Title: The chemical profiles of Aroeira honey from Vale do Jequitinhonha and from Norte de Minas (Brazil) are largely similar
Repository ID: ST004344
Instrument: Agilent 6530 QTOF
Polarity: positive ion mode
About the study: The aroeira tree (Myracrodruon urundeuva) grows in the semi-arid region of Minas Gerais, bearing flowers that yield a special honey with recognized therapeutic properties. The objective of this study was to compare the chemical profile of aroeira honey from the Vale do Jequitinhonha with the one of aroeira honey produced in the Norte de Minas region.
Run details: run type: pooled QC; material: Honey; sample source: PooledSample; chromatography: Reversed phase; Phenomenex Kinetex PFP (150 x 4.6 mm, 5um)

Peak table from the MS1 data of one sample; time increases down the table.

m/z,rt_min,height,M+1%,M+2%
182.965,2.86,1.1e3,-,-
557.158,2.86,1.1e3,-,-
451.031,2.86,2.2e3,-,-
114.058,2.86,2.1e3,-,-
131.017,2.86,1.9e3,-,-
337.162,2.86,1.7e3,-,-
284.996,2.86,1.6e3,-,-
368.110,2.86,1.6e3,-,-
174.045,2.86,1.3e3,-,-
462.160,2.86,1.3e3,-,-
145.009,2.87,3.9e3,-,-
317.081,2.87,2.0e3,-,-
168.960,2.87,1.3e3,-,-
217.027,2.87,1.2e3,-,-
136.991,2.87,1.1e3,-,-
422.166,2.88,3.6e3,23,-
280.064,2.88,2.4e3,-,-
122.097,2.88,2.2e3,-,-
149.057,2.88,1.7e3,-,-
150.113,2.88,1.6e3,-,-
252.959,2.88,1.4e3,-,-
313.053,2.88,1.4e3,-,-
189.043,2.88,1.3e3,-,-
142.994,2.88,1.3e3,-,-
465.118,2.88,1.2e3,-,-
215.020,2.88,1.1e3,-,-
319.064,2.89,3.6e3,-,-
257.060,2.89,1.7e3,-,-
211.019,2.89,1.7e3,-,-
205.057,2.89,1.6e3,-,-
259.085,2.89,1.6e3,-,-
445.797,2.89,1.3e3,-,-
358.140,2.89,1.2e3,-,-
112.997,2.89,1.2e3,-,-
273.106,2.89,1.1e3,-,-
415.056,2.89,1.1e3,-,-
279.040,2.90,2.2e3,-,-
212.054,2.90,2.1e3,-,-
174.991,2.90,1.4e3,-,-
241.071,2.90,1.2e3,-,-
141.011,2.90,1.2e3,-,-
110.070,2.91,1.8e3,-,-
335.134,2.91,1.8e3,-,-
368.116,2.91,1.3e3,-,-
231.018,2.91,1.3e3,-,-
224.986,2.91,1.3e3,-,-
599.113,2.91,1.2e3,-,-
325.117,2.91,1.2e3,-,-
159.023,2.92,2.2e3,-,-
120.055,2.92,1.9e3,-,-
261.034,2.92,1.8e3,-,-
101.008,2.92,1.8e3,-,-
212.925,2.92,1.7e3,-,-
468.169,2.92,1.6e3,-,-
171.021,2.92,1.5e3,-,-
143.083,2.92,1.2e3,-,-
199.020,2.92,2.1e3,-,-
333.081,2.92,1.9e3,-,-
313.101,2.92,1.7e3,-,-
305.136,2.92,1.7e3,-,-
114.062,2.92,1.6e3,-,-
156.959,2.92,1.4e3,-,-
463.069,2.92,1.4e3,-,-
383.081,2.92,1.4e3,-,-
369.076,2.92,1.2e3,-,-
126.969,2.93,1.9e3,-,-
265.049,2.93,1.8e3,-,-
140.963,2.93,1.7e3,-,-
110.012,2.93,1.5e3,-,-
481.080,2.93,1.5e3,-,-
182.966,2.93,1.3e3,-,-
254.996,2.93,1.3e3,-,-
102.998,2.93,1.3e3,-,-
306.154,2.93,1.2e3,-,-
290.093,2.93,1.2e3,-,-
168.957,2.93,1.1e3,-,-
117.056,2.93,1.1e3,-,-
270.968,2.94,4.6e3,18,-
219.018,2.94,3.8e3,-,-
185.041,2.94,2.9e3,-,-
136.077,2.94,1.5e3,-,-
143.080,2.94,1.5e3,-,-
303.120,2.94,1.2e3,-,-
387.094,2.94,1.1e3,-,-
497.058,2.95,4.4e3,-,-
154.087,2.95,3.7e3,-,-
296.124,2.95,3.7e3,-,-
244.119,2.95,3.2e3,18,-
200.092,2.95,2.0e3,-,-
180.066,2.95,1.6e3,-,-
513.029,2.95,1.4e3,-,-
522.217,2.95,1.2e3,-,-
451.146,2.95,1.1e3,-,-
382.084,2.96,1.9e3,-,-
276.078,2.96,1.8e3,-,-
274.090,2.96,1.4e3,-,-
273.068,2.96,1.2e3,-,-
332.967,2.97,2.9e3,-,-
217.117,2.97,2.5e3,-,-
259.080,2.97,2.1e3,-,-
161.061,2.97,1.6e3,-,-
171.025,2.97,1.5e3,-,-
399.081,2.97,1.3e3,-,-
113.966,2.97,1.2e3,-,-
423.110,2.97,1.1e3,-,-
131.020,2.97,1.1e3,-,-
191.543,2.97,1.3e3,-,-
453.029,2.97,1.3e3,-,-
236.989,2.97,1.2e3,-,-
215.016,2.97,1.2e3,-,-
311.140,2.97,1.1e3,-,-
427.076,2.97,1.1e3,-,-
288.108,2.98,2.7e3,-,-
302.143,2.98,2.0e3,-,-
137.017,2.98,1.5e3,-,-
183.025,2.98,1.4e3,-,-
266.994,2.98,1.3e3,-,-
247.080,2.99,2.5e3,-,-
152.023,2.99,1.7e3,-,-
322.149,2.99,1.5e3,-,-
481.151,2.99,1.3e3,-,-
141.004,2.99,1.3e3,-,-
481.083,2.99,1.2e3,-,-
437.056,3.00,2.3e3,-,-
303.067,3.00,1.9e3,-,-
417.047,3.00,1.4e3,-,-
310.090,3.00,1.4e3,-,-
333.078,3.00,1.3e3,-,-
241.946,3.01,2.0e3,-,-
239.012,3.01,1.3e3,-,-
272.113,3.01,1.3e3,-,-
274.094,3.01,1.1e3,-,-
460.203,3.02,2.0e3,-,-
277.049,3.02,1.9e3,-,-
287.077,3.02,1.5e3,-,-
182.536,3.02,1.4e3,-,-
272.570,3.02,1.3e3,-,-
175.019,3.02,1.2e3,-,-
383.085,3.02,1.2e3,-,-
348.166,3.02,1.2e3,-,-
292.141,3.02,3.7e3,-,-
622.253,3.02,2.1e3,-,-
342.150,3.02,1.9e3,-,-
290.159,3.02,1.4e3,-,-
271.040,3.02,1.2e3,-,-
270.099,3.02,1.1e3,-,-
376.162,3.02,1.1e3,-,-
272.966,3.03,2.2e3,-,-
150.078,3.03,1.7e3,-,-
185.001,3.03,1.2e3,-,-
110.009,3.03,1.1e3,-,-
513.037,3.03,1.1e3,-,-
146.087,3.04,3.9e3,-,-
129.012,3.04,1.4e3,-,-
128.951,3.05,1.5e3,-,-
113.962,3.05,1.4e3,-,-
113.023,3.05,1.3e3,-,-
284.999,3.05,1.2e3,-,-
172.097,3.06,4.6e3,-,-
144.067,3.06,4.1e3,-,-
301.018,3.06,2.3e3,-,-
141.006,3.06,1.8e3,-,-
202.107,3.06,1.3e3,-,-
182.963,3.06,1.3e3,-,-
329.174,3.06,1.1e3,-,-
302.085,3.07,1.9e3,-,-
167.024,3.07,1.4e3,-,-
272.567,3.07,1.3e3,-,-
233.135,3.07,1.2e3,-,-
263.060,3.08,1.6e3,-,-
207.027,3.08,1.4e3,-,-
138.965,3.08,1.3e3,-,-
168.959,3.08,1.1e3,-,-
261.096,3.08,4.2e3,-,-
377.106,3.08,2.6e3,-,-
114.059,3.08,1.7e3,-,-
265.052,3.08,1.4e3,-,-
130.993,3.09,2.6e3,-,-
393.100,3.09,2.3e3,-,-
437.124,3.09,2.2e3,-,-
264.994,3.09,1.4e3,-,-
332.134,3.09,1.3e3,-,-
394.173,3.09,1.3e3,-,-
427.078,3.09,1.1e3,-,-
309.047,3.09,1.1e3,-,-
479.139,3.10,1.2e3,-,-
191.540,3.10,1.1e3,-,-
130.050,3.11,2.6e3,-,-
172.061,3.11,1.4e3,-,-
280.097,3.11,1.2e3,-,-
314.085,3.12,4.5e3,-,-
217.127,3.12,4.0e3,-,-
298.116,3.12,3.3e3,-,-
156.102,3.12,1.9e3,-,-
258.133,3.12,1.9e3,-,-
331.101,3.12,1.8e3,-,-
272.963,3.12,1.5e3,-,-
229.027,3.12,1.4e3,-,-
146.025,3.12,1.1e3,-,-
198.113,3.13,3.6e3,-,-
